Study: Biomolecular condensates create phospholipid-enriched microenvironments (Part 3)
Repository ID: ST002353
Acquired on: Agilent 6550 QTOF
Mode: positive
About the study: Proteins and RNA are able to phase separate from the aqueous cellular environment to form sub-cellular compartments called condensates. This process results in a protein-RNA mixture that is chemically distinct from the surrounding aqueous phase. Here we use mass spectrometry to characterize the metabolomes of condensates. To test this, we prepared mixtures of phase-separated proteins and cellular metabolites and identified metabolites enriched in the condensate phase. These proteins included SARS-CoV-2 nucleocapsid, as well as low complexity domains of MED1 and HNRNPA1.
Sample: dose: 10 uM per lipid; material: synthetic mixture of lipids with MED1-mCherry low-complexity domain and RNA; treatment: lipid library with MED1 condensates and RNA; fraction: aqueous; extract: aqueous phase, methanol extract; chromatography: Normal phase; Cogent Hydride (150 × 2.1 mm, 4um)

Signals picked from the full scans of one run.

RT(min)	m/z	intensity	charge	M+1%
17.86	613.004	4.0e3	-	-
17.86	443.001	3.8e3	-	-
17.86	408.942	3.3e3	-	-
17.86	383.031	3.1e3	-	-
17.86	418.938	2.6e3	-	-
17.86	676.946	2.4e3	-	-
17.86	775.059	2.2e3	-	-
17.86	356.314	2.1e3	-	-
17.88	322.915	9.2e3	-	-
17.88	531.003	8.5e3	-	-
17.88	300.940	6.6e3	-	-
17.88	559.048	4.2e3	-	-
17.88	259.017	2.9e3	-	-
17.88	379.282	2.3e3	-	-
17.88	345.276	1.9e3	-	-
17.89	515.008	2.2e4	1	15
17.89	485.011	2.0e4	1	19
17.89	463.029	1.5e4	1	16
17.89	468.972	5.4e3	-	-
17.89	205.045	4.2e3	-	-
17.89	202.991	3.6e3	-	-
17.89	455.063	3.3e3	-	-
17.89	300.988	2.7e3	-	-
17.89	435.010	2.3e3	-	-
17.89	361.021	2.3e3	-	-
17.91	62.981	1.0e4	-	-
17.91	308.991	5.5e3	-	-
17.91	382.942	4.1e3	-	-
17.91	182.970	3.5e3	-	-
17.91	387.323	2.7e3	-	-
17.91	568.930	2.5e3	-	-
17.91	281.248	2.4e3	-	-
17.91	257.952	2.1e3	-	-
17.91	599.003	2.1e3	-	-
17.93	567.015	8.4e3	1	23
17.93	292.960	7.5e3	-	-
17.93	597.011	6.7e3	-	-
17.93	762.046	4.4e3	-	-
17.93	641.052	2.3e3	-	-
17.93	247.131	2.0e3	-	-
17.94	76.997	1.9e4	-	-
17.94	244.934	1.5e4	-	-
17.94	120.987	1.3e4	-	-
17.94	395.042	1.3e4	1	17
17.94	434.008	7.3e3	-	-
17.94	620.938	3.5e3	-	-
17.94	90.977	3.4e3	-	-
17.94	355.324	3.2e3	-	-
17.94	343.290	2.7e3	-	-
17.94	638.967	2.4e3	-	-
17.94	343.229	2.4e3	-	-
17.94	762.903	2.2e3	-	-
17.94	250.185	2.1e3	-	-
17.94	347.292	2.0e3	-	-
17.94	297.132	2.0e3	-	-
17.96	254.983	1.3e4	-	-
17.96	240.918	1.2e4	-	-
17.96	348.973	2.7e3	-	-
17.96	280.199	2.6e3	-	-
17.96	349.163	2.5e3	-	-
17.96	463.168	2.0e3	-	-
17.96	363.322	1.7e3	-	-
17.98	425.288	3.0e4	-	-
17.98	284.994	2.8e4	1	10
17.98	140.959	2.1e4	-	-
17.98	449.000	1.4e4	-	-
17.98	184.968	9.7e3	-	-
17.98	189.000	6.2e3	-	-
17.98	486.928	3.9e3	-	-
17.98	372.313	2.7e3	-	-
17.98	590.987	2.3e3	-	-
17.98	292.231	2.3e3	-	-
17.98	323.256	2.2e3	-	-
17.99	761.044	1.4e4	-	-
17.99	783.026	1.2e4	-	-
17.99	304.966	9.7e3	-	-
17.99	404.924	7.7e3	-	-
17.99	477.045	7.4e3	-	-
17.99	319.224	4.4e3	-	-
17.99	266.915	4.4e3	-	-
17.99	367.258	2.8e3	-	-
17.99	317.193	2.5e3	-	-
17.99	201.149	2.3e3	-	-
17.99	369.339	2.3e3	-	-
17.99	328.283	2.2e3	-	-
17.99	409.271	1.9e3	-	-
18.01	144.985	8.6e3	-	-
18.01	258.949	7.4e3	-	-
18.01	222.962	6.2e3	-	-
18.01	405.011	3.6e3	-	-
18.01	227.992	2.8e3	-	-
18.01	344.901	2.7e3	-	-
18.01	404.868	2.5e3	-	-
18.01	314.955	2.4e3	-	-
18.01	881.024	1.8e3	-	-
18.02	332.184	2.2e4	-	-
18.02	209.079	9.5e3	-	-
18.02	576.973	7.5e3	-	-
18.02	326.939	5.6e3	-	-
18.02	397.160	4.5e3	-	-
18.02	360.906	3.7e3	-	-
18.02	247.092	2.4e3	-	-
18.04	301.141	1.8e4	-	-
18.04	154.975	9.0e3	-	-
18.04	361.048	4.7e3	-	-
18.04	464.890	4.2e3	-	-
18.04	333.240	2.9e3	-	-
18.04	253.106	2.9e3	-	-
18.04	141.091	2.4e3	-	-
18.04	542.868	2.3e3	-	-
18.06	291.193	5.2e3	-	-
18.06	392.988	2.6e3	-	-
18.06	464.995	2.5e3	-	-
18.06	257.180	2.3e3	-	-
18.06	638.968	2.2e3	-	-
18.06	142.957	2.0e3	-	-
18.06	258.208	1.9e3	-	-
18.06	450.002	1.9e3	-	-
18.07	105.996	2.0e4	-	-
18.07	300.885	8.0e3	-	-
18.07	140.069	7.0e3	-	-
18.07	291.229	6.6e3	-	-
18.07	349.271	4.6e3	-	-
18.07	243.937	4.4e3	-	-
18.07	353.262	4.1e3	-	-
18.07	242.007	2.5e3	-	-
18.07	181.122	2.5e3	-	-
18.07	223.169	2.3e3	-	-
18.07	300.222	2.2e3	-	-
18.09	501.006	1.1e4	-	-
18.09	263.198	6.5e3	-	-
18.09	223.095	6.2e3	-	-
18.09	316.162	6.2e3	-	-
18.09	299.239	5.7e3	-	-
18.09	172.980	3.8e3	-	-
18.09	784.029	3.7e3	-	-
18.09	343.295	3.3e3	-	-
18.09	658.922	3.3e3	-	-
18.09	210.964	2.7e3	-	-
18.09	230.176	2.4e3	-	-
18.09	267.231	2.3e3	-	-
18.09	339.002	2.2e3	-	-
18.11	739.062	1.9e4	-	-
18.11	375.215	8.7e3	-	-
18.11	283.225	7.7e3	1	27
18.11	598.956	6.8e3	-	-
18.11	305.246	4.5e3	-	-
18.11	731.096	3.1e3	-	-
18.11	602.975	2.7e3	-	-
18.11	370.331	2.5e3	-	-
18.11	218.139	2.3e3	-	-
18.11	429.187	2.2e3	-	-
18.11	169.123	2.2e3	-	-
18.12	347.183	2.7e4	1	26
18.12	373.060	2.5e4	-	-
18.12	153.064	7.4e3	-	-
18.12	386.969	5.3e3	-	-
18.12	198.984	5.3e3	-	-
18.12	460.866	2.6e3	-	-
18.12	328.257	2.2e3	-	-
18.12	345.276	2.0e3	-	-
18.14	81.031	2.0e4	-	-
18.14	199.173	8.4e3	-	-
18.14	345.168	5.0e3	-	-
18.14	263.164	4.2e3	-	-
18.14	289.142	4.2e3	-	-
18.14	148.999	3.6e3	-	-
18.14	339.290	2.1e3	-	-
18.16	299.163	2.4e4	1	23
18.16	382.029	1.3e4	-	-
18.16	333.181	5.9e3	-	-
18.16	363.286	3.4e3	-	-
18.16	347.256	3.1e3	-	-
18.16	356.320	3.0e3	-	-
18.16	427.389	2.0e3	-	-
18.17	307.224	7.5e3	-	-
18.17	251.162	6.2e3	-	-
18.17	438.884	2.5e3	-	-
18.17	328.287	2.5e3	-	-
18.17	250.183	2.2e3	-	-
18.17	197.118	2.2e3	-	-
18.17	240.963	2.1e3	-	-
18.19	339.067	8.5e3	-	-
18.19	369.313	5.0e3	-	-
18.19	363.178	3.8e3	-	-
18.19	267.122	3.0e3	-	-
18.19	442.910	2.6e3	-	-
18.19	251.199	2.2e3	-	-
18.19	171.103	1.7e3	-	-
18.19	409.271	1.7e3	-	-
18.21	207.100	4.0e3	-	-
18.21	220.934	3.6e3	-	-
18.21	254.934	3.4e3	-	-
18.21	300.253	3.0e3	-	-
18.21	546.893	2.6e3	-	-
18.21	379.281	1.9e3	-	-
18.21	239.200	1.7e3	-	-
18.22	393.298	8.2e3	-	-
18.22	319.261	4.1e3	-	-
18.22	336.078	3.5e3	-	-
